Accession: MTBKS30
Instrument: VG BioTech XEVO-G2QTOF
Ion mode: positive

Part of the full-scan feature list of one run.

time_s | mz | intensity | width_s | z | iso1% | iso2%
49 | 122.925 | 1.5e3 | 2 | - | - | -
50 | 208.886 | 1.4e2 | 2 | - | - | -
57 | 383.075 | 2.4e2 | 3 | - | - | -
58 | 381.079 | 1.4e3 | 4 | - | - | -
59 | 382.081 | 2.6e2 | 2 | - | - | -
82 | 233.062 | 1.0e2 | 6 | - | - | -
84 | 308.086 | 2.7e2 | 4 | - | - | -
85 | 76.023 | 9.4e1 | 4 | - | - | -
85 | 179.050 | 3.6e2 | 6 | - | - | -
91 | 68.994 | 9.4e1 | 6 | - | - | -
97 | 68.996 | 4.9e1 | 4 | - | - | -
105 | 123.043 | 5.1e1 | 2 | - | - | -
106 | 147.044 | 6.3e1 | 2 | - | - | -
109 | 86.096 | 5.4e2 | 6 | - | - | -
116 | 202.184 | 2.5e2 | 2 | - | - | -
116 | 202.175 | 2.3e2 | 3 | - | - | -
117 | 142.121 | 6.2e1 | 2 | - | - | -
130 | 163.036 | 2.5e2 | 4 | - | - | -
130 | 89.041 | 3.0e1 | 4 | - | - | -
133 | 163.040 | 2.3e2 | 7 | - | - | -
134 | 251.140 | 2.0e2 | 2 | - | - | -
134 | 135.043 | 2.8e1 | 2 | - | - | -
137 | 149.059 | 7.8e1 | 1 | - | - | -
137 | 166.087 | 2.8e2 | 4 | - | - | -
137 | 103.055 | 1.2e2 | 1 | - | - | -
138 | 120.081 | 1.2e3 | 4 | - | - | -
146 | 89.108 | 1.3e2 | 1 | - | - | -
146 | 135.043 | 1.4e2 | 1 | - | - | -
147 | 163.039 | 4.7e2 | 1 | - | - | -
153 | 160.038 | 1.7e2 | 3 | - | - | -
153 | 188.034 | 7.0e1 | 3 | - | - | -
154 | 132.042 | 4.6e1 | 2 | - | - | -
159 | 709.211 | 1.6e2 | 1 | 1 | 42 | -
160 | 163.038 | 1.3e3 | 3 | 1 | 15 | -
160 | 355.102 | 5.5e2 | 2 | 1 | 17 | -
160 | 499.124 | 3.8e2 | 2 | - | - | -
162 | 117.031 | 1.5e2 | 2 | - | - | -
171 | 500.112 | 5.8e1 | 2 | - | - | -
171 | 517.104 | 8.9e1 | 4 | - | - | -
172 | 163.035 | 5.1e2 | 5 | - | - | -
172 | 163.045 | 3.2e2 | 4 | - | - | -
172 | 709.174 | 1.7e2 | 2 | - | - | -
172 | 337.086 | 1.4e2 | 2 | - | - | -
172 | 273.059 | 1.3e2 | 5 | - | - | -
172 | 157.050 | 9.2e1 | 4 | - | - | -
172 | 163.039 | 8.6e2 | 3 | 1 | 5 | -
172 | 447.110 | 5.6e2 | 4 | - | - | -
172 | 709.209 | 1.9e2 | 4 | - | - | -
172 | 710.201 | 1.5e2 | 4 | - | - | -
172 | 296.053 | 9.3e1 | 5 | - | - | -
174 | 295.061 | 1.5e2 | 4 | - | - | -
174 | 325.072 | 9.7e1 | 3 | - | - | -
174 | 175.059 | 7.4e1 | 4 | - | - | -
174 | 296.067 | 6.2e1 | 3 | - | - | -
174 | 447.118 | 4.9e2 | 4 | - | - | -
174 | 279.066 | 6.3e1 | 5 | - | - | -
174 | 111.043 | 4.9e1 | 5 | - | - | -
175 | 295.050 | 7.0e1 | 5 | - | - | -
184 | 118.034 | 2.0e2 | 5 | - | - | -
184 | 136.047 | 1.5e2 | 5 | - | - | -
185 | 163.039 | 6.2e3 | 5 | 1 | 10 | -
185 | 145.029 | 2.6e3 | 5 | - | - | -
185 | 118.041 | 9.6e1 | 5 | - | - | -
185 | 135.044 | 1.8e3 | 4 | - | - | -
185 | 117.033 | 1.5e3 | 5 | - | - | -
185 | 89.039 | 1.1e3 | 5 | 1 | 9 | -
185 | 107.049 | 1.8e2 | 5 | - | - | -
186 | 79.052 | 7.6e1 | 7 | - | - | -
186 | 164.040 | 6.1e2 | 5 | 1 | 17 | -
186 | 79.055 | 7.4e1 | 5 | - | - | -
190 | 147.043 | 2.7e2 | 2 | - | - | -
191 | 164.047 | 1.2e2 | 3 | - | - | -
191 | 119.044 | 3.7e1 | 5 | - | - | -
202 | 117.025 | 1.1e2 | 3 | - | - | -
203 | 163.038 | 2.6e3 | 4 | - | - | -
204 | 135.043 | 7.8e2 | 4 | - | - | -
204 | 89.038 | 5.3e2 | 4 | - | - | -
204 | 145.027 | 1.0e3 | 4 | - | - | -
204 | 117.033 | 6.3e2 | 4 | - | - | -
205 | 164.041 | 2.8e2 | 4 | - | - | -
207 | 140.107 | 1.1e3 | 3 | - | - | -
207 | 96.082 | 1.8e2 | 4 | - | - | -
208 | 240.160 | 1.9e3 | 3 | - | - | -
208 | 96.078 | 2.1e2 | 3 | - | - | -
212 | 86.096 | 9.7e2 | 4 | - | - | -
213 | 235.181 | 1.6e3 | 4 | 1 | 14 | -
215 | 236.188 | 6.7e1 | 2 | - | - | -
219 | 934.238 | 2.2e2 | 1 | - | - | -
219 | 803.202 | 1.5e2 | 2 | - | - | -
219 | 639.135 | 4.1e1 | 2 | - | - | -
220 | 934.217 | 1.2e2 | 2 | - | - | -
220 | 852.290 | 8.7e1 | 2 | - | - | -
220 | 933.204 | 1.2e2 | 2 | - | - | -
220 | 933.232 | 2.6e2 | 6 | - | - | -
220 | 853.288 | 5.5e1 | 5 | - | - | -
221 | 179.046 | 6.3e1 | 1 | - | - | -
221 | 933.261 | 4.4e2 | 4 | - | - | -
221 | 932.244 | 1.0e3 | 4 | - | - | -
223 | 705.251 | 5.7e1 | 5 | - | - | -
223 | 853.324 | 4.5e1 | 5 | - | - | -
223 | 834.282 | 2.4e2 | 3 | - | - | -
224 | 914.249 | 7.6e1 | 1 | 1 | 68 | -
225 | 785.176 | 4.4e1 | 4 | - | - | -
228 | 124.112 | 1.0e3 | 4 | - | - | -
228 | 224.164 | 2.7e3 | 4 | 1 | 20 | -
228 | 93.069 | 2.3e2 | 4 | - | - | -
229 | 91.055 | 7.8e1 | 3 | - | - | -
233 | 648.220 | 8.8e2 | 3 | - | - | -
233 | 631.201 | 1.3e2 | 3 | 1 | 28 | -
233 | 630.185 | 1.4e2 | 2 | - | - | -
234 | 648.207 | 7.4e2 | 2 | - | - | -
234 | 510.192 | 1.1e2 | 2 | - | - | -
234 | 630.198 | 3.9e2 | 2 | - | - | -
235 | 632.230 | 2.0e1 | 2 | - | - | -
235 | 584.194 | 4.9e1 | 2 | - | - | -
241 | 287.056 | 6.5e2 | 3 | 1 | 23 | -
241 | 581.147 | 1.4e2 | 2 | - | - | -
241 | 581.161 | 2.0e2 | 1 | - | - | -
247 | 287.055 | 1.8e4 | 4 | 1 | 17 | -
247 | 449.107 | 4.2e3 | 4 | 1 | 28 | 6
247 | 153.017 | 3.4e2 | 5 | - | - | -
249 | 286.052 | 1.0e2 | 3 | - | - | -
249 | 153.007 | 8.9e1 | 4 | - | - | -
254 | 288.060 | 1.7e2 | 1 | - | - | -
258 | 627.175 | 6.3e1 | 2 | - | - | -
262 | 133.099 | 1.2e2 | 4 | - | - | -
266 | 648.215 | 1.3e3 | 2 | - | - | -
266 | 122.025 | 1.6e2 | 2 | - | - | -
267 | 649.206 | 3.0e2 | 2 | - | - | -
267 | 649.230 | 1.6e2 | 2 | - | - | -
267 | 509.188 | 1.5e2 | 1 | - | - | -
267 | 491.174 | 1.1e2 | 2 | - | - | -
269 | 272.061 | 4.0e2 | 1 | - | - | -
269 | 434.107 | 1.2e2 | 2 | - | - | -
270 | 271.061 | 3.1e3 | 4 | - | - | -
270 | 433.114 | 7.4e2 | 4 | - | - | -
275 | 302.079 | 3.2e2 | 2 | - | - | -
275 | 302.069 | 1.8e2 | 2 | - | - | -
276 | 464.126 | 9.7e1 | 3 | - | - | -
279 | 122.026 | 5.4e1 | 3 | - | - | -
279 | 632.212 | 3.3e2 | 4 | - | - | -
279 | 614.210 | 3.7e1 | 3 | - | - | -
280 | 509.177 | 4.2e2 | 3 | - | - | -
280 | 631.222 | 8.4e1 | 3 | - | - | -
282 | 509.203 | 6.2e1 | 3 | - | - | -
287 | 527.180 | 3.0e2 | 1 | - | - | -
287 | 509.181 | 6.6e2 | 3 | 1 | 35 | -
287 | 499.198 | 2.0e2 | 2 | - | - | -
287 | 491.166 | 1.8e2 | 3 | - | - | -
288 | 648.212 | 4.0e3 | 4 | 1 | 33 | 12
288 | 122.027 | 4.4e2 | 4 | - | - | -
288 | 650.232 | 2.9e2 | 4 | - | - | -
288 | 630.213 | 6.6e1 | 4 | - | - | -
288 | 527.197 | 4.6e2 | 3 | - | - | -
293 | 509.172 | 3.7e2 | 1 | - | - | -
293 | 491.164 | 1.2e2 | 1 | - | - | -
293 | 631.175 | 4.3e1 | 2 | - | - | -
293 | 649.222 | 7.5e2 | 2 | - | - | -
293 | 122.026 | 4.1e2 | 1 | - | - | -
293 | 651.213 | 7.9e1 | 2 | - | - | -
294 | 510.180 | 1.0e2 | 2 | - | - | -
294 | 648.212 | 1.8e3 | 3 | - | - | -
294 | 630.208 | 1.8e2 | 3 | 1 | 32 | -
294 | 481.190 | 1.6e2 | 3 | - | - | -
294 | 528.212 | 6.2e1 | 2 | - | - | -
294 | 650.220 | 2.5e2 | 2 | - | - | -
301 | 528.201 | 6.2e1 | 4 | - | - | -
304 | 607.149 | 3.8e2 | 3 | - | - | -
304 | 608.162 | 1.2e2 | 5 | - | - | -
304 | 527.184 | 9.7e1 | 4 | - | - | -
307 | 445.157 | 9.1e1 | 6 | - | - | -
308 | 147.081 | 1.5e2 | 7 | - | - | -
308 | 361.088 | 8.0e1 | 4 | - | - | -
309 | 491.164 | 4.5e2 | 4 | - | - | -
309 | 147.074 | 1.8e2 | 3 | - | - | -
310 | 481.183 | 2.9e2 | 4 | - | - | -
310 | 463.165 | 8.6e1 | 6 | - | - | -
310 | 169.099 | 8.5e1 | 8 | - | - | -
310 | 121.065 | 7.6e1 | 7 | - | - | -
310 | 131.082 | 4.2e1 | 4 | - | - | -
311 | 155.084 | 2.7e2 | 7 | - | - | -
312 | 411.157 | 2.4e1 | 4 | - | - | -
312 | 464.183 | 3.0e1 | 3 | - | - | -
315 | 509.181 | 3.4e3 | 12 | 1 | 30 | 5
315 | 491.170 | 7.1e2 | 5 | - | - | -
315 | 473.161 | 2.6e2 | 1 | - | - | -
315 | 327.142 | 3.4e1 | 10 | - | - | -
316 | 223.081 | 2.3e1 | 5 | - | - | -
318 | 493.175 | 1.8e2 | 4 | - | - | -
318 | 593.149 | 9.4e1 | 5 | - | - | -
318 | 143.087 | 4.2e1 | 4 | - | - | -
319 | 493.194 | 3.7e2 | 4 | - | - | -
319 | 475.177 | 2.1e2 | 5 | - | - | -
319 | 105.070 | 2.8e1 | 8 | - | - | -
319 | 493.185 | 3.9e2 | 6 | 1 | 21 | -
319 | 465.189 | 1.2e2 | 5 | - | - | -
328 | 527.192 | 2.1e3 | 8 | - | - | -
328 | 510.181 | 1.4e2 | 9 | - | - | -
328 | 467.162 | 6.3e1 | 6 | - | - | -
330 | 510.197 | 1.8e2 | 7 | - | - | -
331 | 485.179 | 1.0e2 | 7 | - | - | -
332 | 528.202 | 4.3e2 | 5 | 1 | 29 | -
332 | 509.175 | 4.3e2 | 9 | 1 | 26 | -
333 | 467.173 | 7.7e1 | 7 | - | - | -
333 | 499.203 | 4.6e1 | 5 | - | - | -
341 | 510.185 | 1.5e2 | 2 | - | - | -
342 | 511.181 | 5.2e1 | 3 | - | - | -
342 | 133.067 | 3.7e1 | 2 | - | - | -
343 | 463.183 | 1.1e2 | 3 | - | - | -
343 | 511.201 | 5.5e1 | 3 | - | - | -
343 | 481.181 | 6.7e1 | 2 | - | - | -
347 | 579.195 | 7.3e1 | 1 | - | - | -
347 | 125.062 | 2.2e1 | 2 | - | - | -
348 | 463.199 | 5.9e1 | 1 | - | - | -
348 | 597.203 | 3.7e2 | 1 | - | - | -
348 | 151.076 | 3.6e1 | 1 | - | - | -
349 | 512.211 | 6.2e1 | 2 | - | - | -
349 | 591.168 | 9.4e1 | 7 | - | - | -
350 | 483.201 | 1.7e3 | 7 | - | - | -
350 | 610.161 | 1.8e2 | 5 | - | - | -
351 | 591.153 | 7.5e1 | 8 | - | - | -
351 | 511.212 | 6.2e1 | 3 | - | - | -
352 | 447.179 | 4.8e1 | 8 | - | - | -
352 | 609.163 | 7.8e2 | 5 | - | - | -
352 | 484.204 | 5.4e2 | 6 | 1 | 44 | -
352 | 493.187 | 1.8e2 | 5 | - | - | -
352 | 465.187 | 1.6e2 | 7 | - | - | -
354 | 465.198 | 4.1e2 | 5 | - | - | -
354 | 466.185 | 7.1e1 | 6 | - | - | -
356 | 485.197 | 7.7e1 | 8 | - | - | -
357 | 494.182 | 7.3e1 | 6 | - | - | -
357 | 493.166 | 6.4e1 | 2 | - | - | -
359 | 483.189 | 1.4e2 | 2 | - | - | -
363 | 509.180 | 9.4e2 | 4 | 1 | 36 | -
363 | 491.172 | 9.6e2 | 4 | 1 | 26 | -
363 | 463.175 | 1.2e2 | 4 | - | - | -
374 | 511.198 | 8.0e1 | 3 | - | - | -
380 | 509.179 | 1.0e3 | 4 | 1 | 22 | 4
380 | 491.177 | 9.9e1 | 4 | - | - | -
396 | 493.182 | 3.2e2 | 1 | - | - | -
398 | 528.177 | 1.9e2 | 4 | - | - | -
398 | 491.177 | 1.8e2 | 4 | 1 | 51 | -
398 | 437.164 | 7.0e1 | 4 | - | - | -
398 | 527.190 | 1.4e3 | 4 | 1 | 30 | -
398 | 509.177 | 1.0e3 | 2 | - | - | -
398 | 491.157 | 8.9e1 | 3 | - | - | -
398 | 171.079 | 6.8e1 | 3 | - | - | -
399 | 510.191 | 2.7e2 | 4 | - | - | -
412 | 111.023 | 2.5e1 | 1 | - | - | -
463 | 494.212 | 1.1e2 | 2 | - | - | -
463 | 475.176 | 2.6e2 | 4 | - | - | -
464 | 511.198 | 1.8e3 | 4 | 1 | 36 | -
464 | 451.179 | 1.3e2 | 3 | - | - | -
464 | 476.167 | 5.6e1 | 3 | - | - | -
465 | 493.188 | 1.3e3 | 3 | - | - | -
465 | 447.184 | 5.5e1 | 3 | - | - | -
465 | 476.180 | 1.1e2 | 3 | - | - | -
465 | 475.171 | 1.7e2 | 3 | - | - | -
467 | 493.168 | 1.2e2 | 1 | - | - | -
653 | 267.272 | 6.2e1 | 4 | - | - | -
667 | 621.256 | 4.1e2 | 2 | - | - | -
667 | 561.245 | 8.8e1 | 3 | - | - | -
667 | 562.250 | 6.9e1 | 2 | - | - | -
668 | 620.268 | 2.0e2 | 3 | - | - | -
675 | 106.906 | 5.8e1 | 4 | - | - | -
676 | 147.930 | 2.9e2 | 4 | - | - | -
676 | 108.903 | 3.8e1 | 5 | - | - | -
685 | 547.265 | 4.6e2 | 2 | 1 | 37 | -
685 | 607.290 | 2.8e3 | 2 | 1 | 42 | -
686 | 433.245 | 3.6e1 | 2 | - | - | -
705 | 149.930 | 1.3e2 | 4 | - | - | -
708 | 149.927 | 1.6e2 | 3 | - | - | -
708 | 147.932 | 1.3e2 | 4 | - | - | -
708 | 149.935 | 9.2e1 | 4 | - | - | -
709 | 147.924 | 3.7e1 | 3 | - | - | -
710 | 108.903 | 5.9e1 | 3 | - | - | -
721 | 108.901 | 5.8e1 | 4 | - | - | -
727 | 108.900 | 5.0e1 | 7 | - | - | -
730 | 149.931 | 3.6e2 | 6 | - | - | -
730 | 149.936 | 7.0e1 | 6 | - | - | -
738 | 108.905 | 5.1e1 | 9 | - | - | -
740 | 108.899 | 5.9e1 | 5 | - | - | -
743 | 149.929 | 2.5e2 | 6 | - | - | -
749 | 147.932 | 1.8e2 | 9 | - | - | -
764 | 103.956 | 6.2e1 | 2 | - | - | -
790 | 97.969 | 4.2e1 | 6 | - | - | -
799 | 97.971 | 9.5e1 | 3 | - | - | -
824 | 97.969 | 5.2e1 | 4 | - | - | -
832 | 97.969 | 3.5e1 | 5 | - | - | -
864 | 141.959 | 4.3e1 | 5 | - | - | -
891 | 97.969 | 4.8e1 | 5 | - | - | -
